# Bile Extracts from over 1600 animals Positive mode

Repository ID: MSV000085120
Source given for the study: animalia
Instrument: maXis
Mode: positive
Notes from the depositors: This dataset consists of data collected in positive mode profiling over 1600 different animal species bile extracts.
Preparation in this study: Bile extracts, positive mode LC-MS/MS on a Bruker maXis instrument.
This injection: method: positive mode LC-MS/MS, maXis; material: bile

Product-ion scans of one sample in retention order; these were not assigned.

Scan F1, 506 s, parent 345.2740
MZ,rel_int
184.072,1000
345.274,321
250.252,273
185.068,103
124.996,99
222.220,95
189.126,94
147.117,76
247.228,64
109.090,57
143.093,56
288.263,56

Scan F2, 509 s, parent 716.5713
MZ,rel_int
184.072,1000
264.267,465
252.266,104
265.266,89
518.489,61
282.277,58
536.498,39
185.076,38
506.489,28
253.270,25
272.258,23
519.490,22
530.478,18
146.980,17
520.508,15
654.480,14
507.494,14
135.115,14
125.000,13
537.510,13
698.558,12
521.513,11

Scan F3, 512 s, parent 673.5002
MZ,rel_int
184.072,1000
289.175,574
293.169,274
247.128,218
673.505,156
251.123,116
359.257,115
671.491,100
377.259,89
290.182,74
503.370,67
671.426,62
357.182,56
294.177,53
335.216,52
360.254,48
639.456,45
319.226,39
185.075,37
175.108,37
237.143,35
318.215,35

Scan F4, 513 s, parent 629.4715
MZ,rel_int
629.476,1000
349.235,557
560.260,186
350.233,148
627.458,114
349.181,98
317.209,90
627.410,82
333.244,76
318.206,50
349.127,50
293.193,45
335.225,44
347.219,43
336.265,41
147.112,40
109.100,39
184.052,39
561.258,39
245.215,38
285.227,37
350.096,37

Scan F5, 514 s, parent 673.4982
MZ,rel_int
184.072,1000
289.176,641
293.166,324
247.129,151
290.181,131
251.119,125
377.265,94
671.481,93
359.250,85
237.144,79
671.443,69
294.175,67
355.260,62
335.215,56
317.202,56
360.253,55
303.191,47
357.195,47
263.158,46
361.274,46
391.239,45
379.272,43

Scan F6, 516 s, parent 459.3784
MZ,rel_int
459.381,1000
457.334,47
457.294,44
389.317,43
347.308,35
222.942,32
415.310,31

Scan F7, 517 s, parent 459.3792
MZ,rel_int
459.379,1000
457.338,59
444.156,29
422.358,27
149.130,27
191.021,24

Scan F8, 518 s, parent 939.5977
MZ,rel_int
939.598,1000
184.072,31
937.598,26
226.948,21
804.548,16
937.529,15
219.173,14
935.636,14
661.414,14
813.503,11
251.139,11
146.986,11
223.061,10
737.484,10
737.596,10
489.392,10
711.538,9
653.480,9
737.550,9
517.369,9
613.463,8
805.576,8

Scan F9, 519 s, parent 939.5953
MZ,rel_int
939.600,1000
251.120,37
335.219,36
937.584,30
813.532,25
812.545,24
737.525,23
621.472,22
661.400,21
745.479,18
247.129,18
503.432,18
679.493,16
799.549,16
305.208,15
459.375,15
711.525,15
505.347,15
184.076,14
520.435,14
738.555,14
502.409,14

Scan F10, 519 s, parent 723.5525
MZ,rel_int
723.555,1000
184.072,485
542.487,321
666.479,154
543.497,100
540.481,92
667.490,64
146.982,62
664.470,57
666.406,41
541.479,39
443.313,34
540.408,33
665.475,27
185.077,24
721.551,24
721.505,24
542.370,22
541.417,20
665.443,19
186.082,18
502.491,16

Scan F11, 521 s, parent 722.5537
MZ,rel_int
542.489,1000
184.071,806
722.555,598
666.484,545
146.981,288
543.492,191
667.485,171
540.484,89
185.077,50
664.469,47
280.261,31
502.487,29
541.466,29
542.319,28
666.338,27
206.053,26
381.314,26
665.465,24
443.321,23
157.104,22
183.997,21
503.490,21

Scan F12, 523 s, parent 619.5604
MZ,rel_int
540.004,1000
321.276,484
335.215,471
617.469,435
341.205,425
477.988,372
413.976,273
455.982,269
558.014,252
195.102,242
475.991,242
331.948,162
415.980,157
393.968,156
291.939,125
349.950,100
336.231,97
257.237,92
342.197,92
325.209,88
457.980,87
415.945,81

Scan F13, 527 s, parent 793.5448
MZ,rel_int
666.481,1000
542.486,856
725.554,844
667.485,421
184.072,417
726.553,396
543.488,295
164.008,270
649.513,249
723.552,229
469.327,208
146.979,177
650.514,159
377.266,140
668.485,113
727.568,109
667.422,106
724.555,98
470.331,94
651.534,93
737.472,88
613.487,85

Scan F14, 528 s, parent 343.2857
MZ,rel_int
184.074,1000
264.267,301
341.362,169
236.237,122
125.000,115
256.262,112
340.364,80
236.216,52
341.247,48
135.113,45
258.247,45
265.266,45
222.230,44
199.075,42
237.225,42
185.082,36

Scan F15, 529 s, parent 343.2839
MZ,rel_int
184.071,1000
264.269,349
341.354,151
340.365,118
236.229,113
265.273,107
340.324,56
185.079,55
236.195,55
231.215,45
208.200,42
189.010,39
284.170,39

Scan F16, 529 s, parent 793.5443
MZ,rel_int
666.480,1000
542.487,992
725.558,764
543.493,417
667.489,382
184.069,326
726.557,266
657.509,231
146.981,205
649.515,202
667.426,162
668.490,147
650.524,141
658.501,127
727.567,123
164.007,109
723.549,107
747.499,104
377.264,104
613.487,101
469.331,85
725.464,73

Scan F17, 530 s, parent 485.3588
MZ,rel_int
485.361,1000
483.343,36
483.386,29
216.921,21
226.167,21
163.152,17
109.122,17
169.111,17
162.128,16
201.150,16
482.367,15

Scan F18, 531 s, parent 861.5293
MZ,rel_int
666.485,1000
725.549,784
542.488,606
667.493,319
543.495,316
726.560,287
146.982,170
657.510,147
726.487,130
727.560,128
158.963,121
668.487,120
725.438,90
723.561,86
666.377,83
184.067,68
667.405,68
724.527,66
725.368,66
417.366,59
226.959,57
727.511,54

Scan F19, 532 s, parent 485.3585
MZ,rel_int
485.356,1000
483.334,31
219.062,29
429.329,27
188.101,24
174.064,23
202.086,21
275.096,19
111.085,19
230.188,19
483.407,19

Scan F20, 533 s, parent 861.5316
MZ,rel_int
666.482,1000
725.556,847
542.486,830
726.564,354
667.487,290
543.495,216
542.377,97
727.544,97
146.978,87
725.438,76
544.502,72
666.345,64
668.422,63
723.555,58
727.481,49
185.071,49
378.217,49
502.478,47
667.363,46
668.488,46
184.067,44
737.461,43

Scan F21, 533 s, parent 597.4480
MZ,rel_int
317.208,1000
597.451,645
318.216,211
317.159,111
211.095,104
319.224,98
341.196,83
121.107,71
299.202,56
595.489,55
335.228,49
167.074,47
471.343,47
594.452,47
303.227,46
595.350,46
368.337,45
595.434,42
109.094,40
135.050,40
312.305,40
336.211,40

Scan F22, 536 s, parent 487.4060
MZ,rel_int
487.413,1000
485.343,194
447.366,97
417.377,66
226.938,59
448.335,57
456.360,48
217.093,46
484.359,45

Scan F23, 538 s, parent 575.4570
MZ,rel_int
575.464,1000
319.221,507
573.444,338
320.223,128
513.475,70
160.110,56
319.165,56
173.120,54
410.174,54
572.414,54
291.246,50
429.362,50
320.067,49
282.139,49
184.889,48
349.208,48

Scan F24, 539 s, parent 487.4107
MZ,rel_int
487.408,1000
158.964,101
485.396,75
226.943,65
165.078,64
485.295,64
485.237,55
485.342,52
147.123,50
329.227,50
205.147,45
447.285,41
216.929,39

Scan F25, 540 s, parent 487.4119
MZ,rel_int
487.408,1000
216.913,121
158.965,102
485.375,73
226.961,69
421.205,62
447.351,61
417.354,56
213.010,52
229.228,46
315.039,46

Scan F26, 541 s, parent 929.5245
MZ,rel_int
725.560,1000
666.486,560
726.567,439
542.495,315
667.490,174
226.949,150
543.505,117
543.357,105
667.432,96
543.476,93
666.384,85
146.975,85
726.467,75
613.494,61
725.414,60
377.270,58
727.567,58
217.080,57
668.480,55
659.528,54
421.247,52
658.508,52

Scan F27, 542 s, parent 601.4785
MZ,rel_int
601.478,1000
319.222,628
599.494,224
320.228,159
200.955,113
349.226,86
226.946,64
343.206,57
321.229,44
377.250,44
249.143,43
473.375,43
121.071,41
599.347,40
253.151,39
282.277,39
330.276,38
341.203,38
501.427,38
333.287,37
347.219,36
317.203,35

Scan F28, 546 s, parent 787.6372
MZ,rel_int
184.072,1000
405.310,554
406.316,170
423.322,167
185.075,110
649.519,72
424.327,58
659.528,52
164.007,50
543.499,45
405.222,38
542.488,34
785.593,34
667.491,33
184.025,31
666.451,30
627.501,27
446.340,25
784.555,25
341.311,24
185.049,24
747.457,22

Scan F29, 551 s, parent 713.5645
MZ,rel_int
713.571,1000
711.552,146
528.457,132
528.487,128
710.503,128
184.076,77
339.189,77
237.146,72
652.416,70
711.487,68
393.252,68
529.449,68
559.459,65
511.361,59
659.487,59
652.457,58
571.429,53
293.167,52
511.416,51
181.074,50
528.415,50
294.234,49

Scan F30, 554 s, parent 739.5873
MZ,rel_int
739.587,1000
737.574,117
353.222,49
736.522,28
554.492,27
325.219,25
225.033,23
523.424,21
542.501,21
457.325,20
232.906,20
354.249,18
137.095,18
313.169,18
303.225,18
368.223,18
196.092,17
544.286,17
154.080,17
486.237,17
263.172,17
207.168,16

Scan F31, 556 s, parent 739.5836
MZ,rel_int
739.581,1000
737.569,156
353.230,137
737.520,95
737.423,66
325.212,61
736.536,56
184.073,36
323.207,35
736.496,31
561.273,30
439.319,30
542.489,29
361.195,27
465.303,27
109.096,26
459.360,25
455.301,25
630.539,24
178.041,23

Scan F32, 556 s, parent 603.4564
MZ,rel_int
603.463,1000
601.516,389
601.465,254
325.210,181
347.199,124
349.233,99
291.193,96
184.891,81
600.463,74
319.210,72
321.235,64
544.274,60
323.199,60
95.050,58
317.171,58
529.406,56
350.249,55
417.290,55
542.476,55
352.323,52
199.017,49
515.437,48

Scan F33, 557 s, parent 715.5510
MZ,rel_int
289.176,1000
293.166,584
713.567,498
497.275,445
713.521,275
715.560,247
359.260,207
303.201,188
184.069,187
290.183,180
193.119,167
545.417,167
377.259,155
237.144,148
294.176,133
237.122,124
317.227,103
319.216,99
261.181,97
317.204,95
379.274,88
712.544,84

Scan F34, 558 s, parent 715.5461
MZ,rel_int
289.175,1000
293.172,550
290.173,220
713.578,215
377.267,199
359.254,168
713.506,114
294.172,111
497.269,105
193.115,93
237.141,92
156.039,83
360.242,80
545.417,78
291.188,75
184.073,65
303.184,65
193.160,63
263.158,59
317.201,57
712.537,53
317.235,52

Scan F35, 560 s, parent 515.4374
MZ,rel_int
515.434,1000
249.108,111
512.482,72
425.331,66
513.440,65
513.377,57
291.133,51
95.081,48
283.255,48
513.341,48
226.880,46

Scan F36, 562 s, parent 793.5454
MZ,rel_int
542.485,1000
725.564,744
666.482,655
667.479,310
726.565,289
146.979,282
543.497,276
726.497,199
543.458,169
164.011,130
668.485,130
200.953,129
725.470,122
659.536,116
226.946,107
668.444,105
184.070,101
542.405,92
120.967,88
216.902,84
790.549,75
666.346,71

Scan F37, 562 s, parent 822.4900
MZ,rel_int
822.493,1000
542.248,870
543.256,273
819.600,244
820.607,133
146.980,128
226.951,118
820.468,99
305.974,86
200.943,80
819.474,76
216.918,73
184.072,71
544.272,67
218.908,64
641.513,61
542.079,56
223.003,52
325.212,52
413.311,52
544.221,51
289.021,44

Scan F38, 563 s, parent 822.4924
MZ,rel_int
822.492,1000
542.249,830
543.253,220
216.921,203
542.132,110
543.197,99
819.592,92
820.610,82
560.506,78
218.921,77
226.956,55
544.210,50
502.275,42
699.489,36
458.272,35
544.263,35
561.499,34
700.520,31
820.495,31
310.947,30
295.159,29
352.900,29

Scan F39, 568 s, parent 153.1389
MZ,rel_int
153.140,1000
125.108,125
96.066,101
111.096,56
139.123,56
96.085,51
137.112,51
111.054,46

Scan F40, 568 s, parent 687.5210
MZ,rel_int
687.514,1000
685.444,395
377.268,265
685.510,262
684.518,196
184.075,134
403.292,126
405.295,118
277.166,104
560.492,104
402.263,99
327.221,88
181.084,86
401.263,82
200.942,78
428.287,78
378.273,75
391.237,75
428.262,73
209.107,71
218.917,71
237.132,71

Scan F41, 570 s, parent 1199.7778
MZ,rel_int
1199.781,1000
1197.764,55
725.545,48
226.946,34
430.927,27
823.521,21
1197.500,21
726.573,21
1068.485,18
788.538,18

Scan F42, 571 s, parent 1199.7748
MZ,rel_int
1199.776,1000
725.550,145
1197.758,95
726.559,76
725.430,48
862.520,48
725.494,44
728.569,42
226.935,38
158.946,37
420.903,36

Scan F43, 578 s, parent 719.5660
MZ,rel_int
719.555,1000
439.305,226
293.170,132
184.073,126
200.954,106
440.310,99
158.966,98
361.248,79
717.442,79
513.378,77
320.866,72
717.555,69
311.923,68
244.985,63
319.221,62
226.944,58
242.933,57
322.236,55
249.152,54
263.157,52
648.526,52
716.598,51

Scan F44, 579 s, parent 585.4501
MZ,rel_int
585.452,1000
529.393,185
158.964,62
583.446,54
511.363,49
331.222,45
530.405,45
226.956,42
243.942,34
325.213,34
192.923,34
453.262,33
277.109,32
453.159,31
512.382,31
582.314,30
244.977,29
264.993,29
179.103,29
573.871,29

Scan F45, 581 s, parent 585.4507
MZ,rel_int
585.452,1000
453.253,190
331.221,145
583.469,137
200.951,101
158.951,98
421.224,88
511.361,74
512.361,65
529.382,63
527.461,60
239.005,59
511.298,59
246.090,58
244.977,56
426.148,56
521.222,56
326.275,55
331.785,55
583.537,55

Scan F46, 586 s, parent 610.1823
MZ,rel_int
299.062,1000
355.068,943
239.095,730
167.056,543
285.010,523
200.950,471
356.066,429
303.020,290
135.004,280
240.094,254
418.989,236
300.068,208
544.276,180
168.059,178
267.002,173
301.061,171
344.967,144
373.083,141
415.033,141
420.990,137
357.064,134
241.082,133

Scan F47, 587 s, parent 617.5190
MZ,rel_int
615.137,1000
615.538,248
218.923,67
216.915,57
239.078,52
301.060,50
226.941,48
221.110,47
241.093,46
335.226,46
335.264,46
134.998,45
287.012,44
614.506,42
200.950,42
477.982,34
291.857,32
492.395,32
615.962,32
362.272,32
501.317,32
158.967,30

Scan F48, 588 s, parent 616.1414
MZ,rel_int
241.090,1000
613.472,907
361.273,606
614.551,539
357.064,514
614.481,447
420.994,417
358.036,412
358.077,375
300.050,363
299.051,354
361.249,347
168.053,345
216.918,326
226.949,322
335.232,315
421.992,303
356.082,294
300.996,289
331.223,280
419.008,275
239.086,268

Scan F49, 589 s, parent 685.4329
MZ,rel_int
685.433,1000
216.922,5

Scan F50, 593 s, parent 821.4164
MZ,rel_int
685.436,1000
686.439,405
226.951,122
687.444,75
216.921,70
542.251,43
543.239,41
158.965,29
158.154,28
686.254,25
688.422,23
726.474,23
157.085,22
336.921,22
179.905,21
218.926,21
208.958,20
160.127,19
102.092,18
270.963,17
295.075,17
184.075,17

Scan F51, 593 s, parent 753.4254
MZ,rel_int
685.438,1000
686.438,462
226.955,219
158.970,111
687.434,102
616.499,83
184.071,80
216.928,56
617.529,56
685.293,55
551.332,54
618.458,50
608.393,48
726.471,46
615.500,45
688.427,45
570.506,45
686.623,42
218.932,39
412.836,39
394.656,39
615.444,38

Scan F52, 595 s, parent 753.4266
MZ,rel_int
685.435,1000
686.440,470
615.482,140
226.953,124
216.923,114
687.431,113
685.327,111
663.457,91
158.967,84
617.479,72
146.979,65
687.368,60
218.921,58
410.854,55
685.181,55
174.953,53
686.327,53
549.157,51
216.890,50
750.563,50
324.891,48
415.212,47

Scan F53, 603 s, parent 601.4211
MZ,rel_int
233.075,1000
601.420,196
599.533,134
234.079,132
147.119,129
226.948,122
200.956,111
135.000,94
95.079,85
158.961,72
369.348,68
204.988,66
161.129,51
175.149,47
203.171,43
148.117,42
599.451,41
107.081,40
270.979,34
235.086,33
121.095,31
544.279,31

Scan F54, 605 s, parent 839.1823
MZ,rel_int
839.178,1000
226.952,985
430.913,265
362.922,236
158.959,149
294.935,113
226.914,108
363.921,59
567.488,47
216.931,44
299.053,44
327.204,42
227.958,38
444.299,37
146.973,36
271.993,36

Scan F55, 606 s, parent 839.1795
MZ,rel_int
839.181,1000
226.950,429
362.926,165
430.921,136
294.943,98
216.927,55
430.881,48
135.001,46
301.060,40
355.079,39
158.961,38
357.055,37
305.026,31
270.955,31
357.088,30
837.629,30
137.050,28
200.944,28
498.910,28
216.888,28
359.043,28
226.885,27

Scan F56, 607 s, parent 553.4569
MZ,rel_int
551.628,1000
550.618,972
553.458,632
216.925,189
158.968,139
226.948,133
551.542,74
296.287,69
298.354,64
299.353,61
550.438,58
109.072,56
298.230,53
483.403,52
550.485,52
436.914,49

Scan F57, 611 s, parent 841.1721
MZ,rel_int
226.949,1000
841.182,467
839.192,314
430.917,250
362.935,176
158.964,150
294.944,145
200.953,110
227.951,104
226.891,87
270.972,80
725.511,70
567.475,69
432.915,58
839.631,58
294.911,49
568.433,49
597.504,49

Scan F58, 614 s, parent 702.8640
MZ,rel_int
184.072,1000
226.951,378
158.963,120
185.080,41
294.930,29
124.999,26
226.887,25
362.918,20
104.106,16
228.956,12
139.038,12
140.978,11
201.956,11
226.856,10

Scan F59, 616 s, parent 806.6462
MZ,rel_int
806.649,1000
184.073,138
226.952,129
146.976,109
270.980,105
747.498,86
623.486,83
624.513,80
544.260,68
264.269,61
158.964,61
341.203,57
269.967,54
184.040,51
200.955,50
327.218,43
165.006,39
601.426,38
133.976,35
300.869,35
392.293,35
109.084,34

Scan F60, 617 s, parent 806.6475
MZ,rel_int
806.656,1000
226.948,264
146.984,128
184.072,128
200.954,93
270.982,81
158.965,78
264.270,70
216.927,63
218.932,62
747.499,57
260.949,57
601.518,55
623.493,55
282.272,47
526.265,42
660.606,40
341.206,39
602.474,39
336.933,38
543.789,37
624.495,36
